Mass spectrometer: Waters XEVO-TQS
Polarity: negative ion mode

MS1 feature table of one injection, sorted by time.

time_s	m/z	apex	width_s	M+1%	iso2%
111	118.881	1.1e6	50	-	-
113	134.887	1.7e6	13	-	-
113	168.563	1.6e6	40	-	-
113	269.138	1.5e6	18	-	-
113	125.860	1.5e6	21	-	-
113	172.340	1.4e6	95	-	-
113	168.627	1.4e6	82	-	-
113	160.624	1.2e6	13	-	-
116	498.311	1.7e6	26	-	-
116	276.884	1.6e6	16	-	-
116	264.849	1.6e6	71	-	-
116	168.499	1.4e6	42	-	-
119	156.975	1.4e6	21	-	-
119	88.598	1.3e6	16	-	-
119	169.267	1.2e6	24	-	-
119	284.502	9.8e5	24	-	-
119	160.560	9.4e5	18	-	-
121	120.738	1.6e6	13	-	-
121	282.582	1.6e6	37	-	-
121	134.951	1.1e6	24	-	-
121	169.139	8.6e5	18	-	-
124	88.726	1.6e6	29	-	-
124	158.768	1.6e6	13	-	-
124	123.683	1.6e6	119	-	-
124	160.688	1.4e6	16	-	-
124	265.361	1.4e6	21	-	-
127	119.137	1.5e6	58	-	-
127	128.037	1.4e6	11	-	-
127	451.902	9.0e5	18	-	-
129	233.031	1.7e6	18	-	-
129	160.816	1.5e6	26	-	-
132	172.404	1.7e6	69	-	-
132	266.769	1.6e6	124	-	-
132	156.783	1.3e6	55	-	-
132	265.233	1.3e6	16	-	-
132	201.150	1.2e6	32	-	-
134	266.961	1.7e6	45	-	-
134	170.548	1.6e6	47	-	-
134	240.970	1.2e6	13	-	-
134	138.216	1.1e6	29	-	-
134	171.252	9.7e5	21	-	-
134	118.689	9.5e5	18	-	-
137	156.591	1.4e6	26	-	-
137	248.780	1.3e6	24	-	-
137	92.567	9.8e5	26	-	-
140	158.960	1.7e6	37	-	-
140	241.034	1.6e6	40	-	-
140	92.695	1.4e6	76	-	-
140	116.640	1.4e6	55	-	-
140	269.010	1.2e6	16	-	-
140	119.009	1.1e6	74	-	-
142	241.098	1.7e6	34	-	-
142	137.256	1.3e6	32	-	-
142	88.598	1.2e6	16	-	-
142	115.296	9.1e5	24	-	-
142	88.534	8.5e5	21	-	-
142	217.987	8.4e5	21	-	-
145	268.690	1.4e6	16	-	-
148	498.247	1.4e6	24	-	-
148	478.979	1.2e6	42	-	-
148	169.203	1.1e6	21	-	-
150	253.197	1.5e6	21	-	-
150	116.576	1.4e6	97	-	-
150	171.124	1.2e6	29	-	-
153	187.129	1.7e6	24	-	-
153	200.958	1.5e6	24	-	-
153	156.719	1.5e6	45	-	-
153	173.172	1.4e6	18	-	-
153	136.104	1.2e6	13	-	-
156	146.411	1.6e6	29	-	-
156	121.122	1.5e6	58	-	-
156	171.060	1.3e6	24	-	-
156	479.299	1.2e6	32	-	-
156	248.972	1.0e6	21	-	-
158	157.039	1.4e6	40	-	-
158	164.465	1.3e6	26	-	-
158	175.029	9.6e5	24	-	-
158	158.768	9.4e5	29	-	-
161	265.041	1.6e6	26	-	-
161	170.612	1.5e6	29	-	-
161	479.555	1.4e6	34	-	-
161	227.142	1.4e6	26	-	-
161	216.386	1.2e6	21	-	-
161	268.946	1.1e6	16	-	-
161	138.088	1.0e6	13	-	-
163	172.532	1.6e6	34	-	-
163	172.276	1.6e6	21	-	-
163	156.847	1.6e6	21	-	-
163	478.851	1.5e6	29	-	-
163	118.689	1.4e6	18	-	-
163	232.711	1.3e6	24	-	-
163	187.065	1.2e6	21	-	-
163	451.710	1.2e6	16	-	-
163	265.105	9.9e5	26	-	-
163	337.124	9.0e5	21	-	-
166	249.100	1.7e6	32	-	-
166	125.732	1.6e6	32	-	-
166	267.346	1.4e6	24	-	-
166	248.716	1.3e6	32	-	-
169	125.860	1.4e6	37	-	-
169	232.647	1.3e6	21	-	-
169	169.075	1.3e6	63	-	-
169	284.118	1.3e6	21	-	-
169	168.947	1.2e6	29	-	-
169	60.107	1.1e6	37	-	-
169	125.668	1.0e6	47	-	-
169	479.043	9.6e5	34	-	-
171	135.783	1.4e6	37	-	-
171	174.965	1.4e6	63	-	-
171	180.919	1.1e6	24	-	-
171	157.167	8.6e5	18	-	-
174	269.138	1.7e6	42	-	-
174	265.169	1.5e6	37	-	-
174	284.182	1.3e6	50	-	-
174	298.842	9.4e5	26	-	-
174	268.754	9.1e5	18	-	-
174	119.073	8.9e5	32	-	-
177	116.512	1.5e6	71	-	-
177	266.897	1.4e6	74	-	-
177	170.548	1.3e6	32	-	-
177	233.096	1.3e6	74	-	-
177	267.154	1.3e6	29	-	-
177	114.400	1.2e6	37	-	-
177	451.646	1.2e6	24	-	-
177	284.310	9.6e5	24	-	-
179	89.238	1.5e6	87	-	-
179	284.502	1.5e6	21	-	-
179	119.201	1.3e6	11	-	-
182	88.854	1.7e6	90	-	-
182	266.961	1.5e6	26	-	-
182	59.402	1.2e6	18	-	-
182	125.924	1.2e6	29	-	-
182	214.786	1.1e6	18	-	-
182	241.162	9.8e5	47	-	-
184	324.833	1.3e6	18	-	-
184	479.171	1.2e6	26	-	-
187	151.597	1.7e6	26	-	-
187	172.276	1.4e6	18	-	-
187	186.937	1.3e6	26	-	-
187	94.936	1.2e6	34	-	-
187	136.552	1.0e6	34	-	-
187	341.157	8.8e5	26	-	-
190	268.690	1.6e6	37	-	-
190	264.849	1.3e6	16	-	-
190	136.104	1.2e6	37	-	-
190	124.195	1.1e6	18	-	-
190	240.842	1.1e6	29	-	-
190	187.129	1.0e6	37	-	-
192	126.116	1.7e6	90	-	-
192	498.375	1.6e6	58	-	-
192	127.781	1.4e6	40	-	-
192	283.862	1.3e6	32	-	-
195	88.790	1.7e6	142	-	-
195	173.172	1.6e6	32	-	-
195	200.958	1.6e6	26	-	-
195	269.202	1.3e6	97	-	-
195	169.139	1.1e6	24	-	-
198	267.025	1.6e6	111	-	-
198	156.655	1.1e6	18	-	-
198	170.868	1.1e6	24	-	-
200	201.278	1.7e6	29	-	-
200	92.823	1.6e6	69	-	-
200	95.128	1.4e6	61	-	-
200	116.448	1.3e6	18	-	-
200	248.716	1.2e6	29	-	-
200	477.635	1.1e6	16	-	-
200	256.526	1.0e6	29	-	-
200	479.299	1.0e6	24	-	-
203	216.386	1.7e6	37	-	-
203	232.839	1.5e6	100	-	-
203	200.509	1.4e6	34	-	-
206	93.272	1.4e6	47	-	-
206	187.321	9.0e5	21	-	-
208	265.041	1.4e6	97	-	-
208	121.250	1.3e6	21	-	-
208	249.036	1.2e6	18	-	-
208	248.780	1.2e6	24	-	-
208	174.645	9.1e5	24	-	-
208	160.752	9.1e5	26	-	-
211	232.647	1.6e6	16	-	-
211	127.717	1.4e6	63	-	-
211	136.616	1.2e6	63	-	-
213	136.808	1.6e6	145	-	-
213	264.977	1.4e6	171	-	-
213	127.652	1.4e6	26	-	-
213	135.655	1.2e6	24	-	-
216	119.073	1.7e6	26	-	-
216	156.847	1.2e6	47	-	-
216	256.142	1.2e6	34	-	-
216	125.540	1.2e6	58	-	-
216	168.755	1.2e6	58	-	-
216	120.674	1.1e6	13	-	-
219	92.631	1.6e6	50	-	-
219	479.235	1.5e6	24	-	-
219	128.229	1.4e6	18	-	-
219	135.911	1.3e6	13	-	-
219	478.915	8.3e5	16	-	-
221	152.109	1.7e6	32	-	-
221	151.981	1.2e6	37	-	-
221	264.657	1.0e6	29	-	-
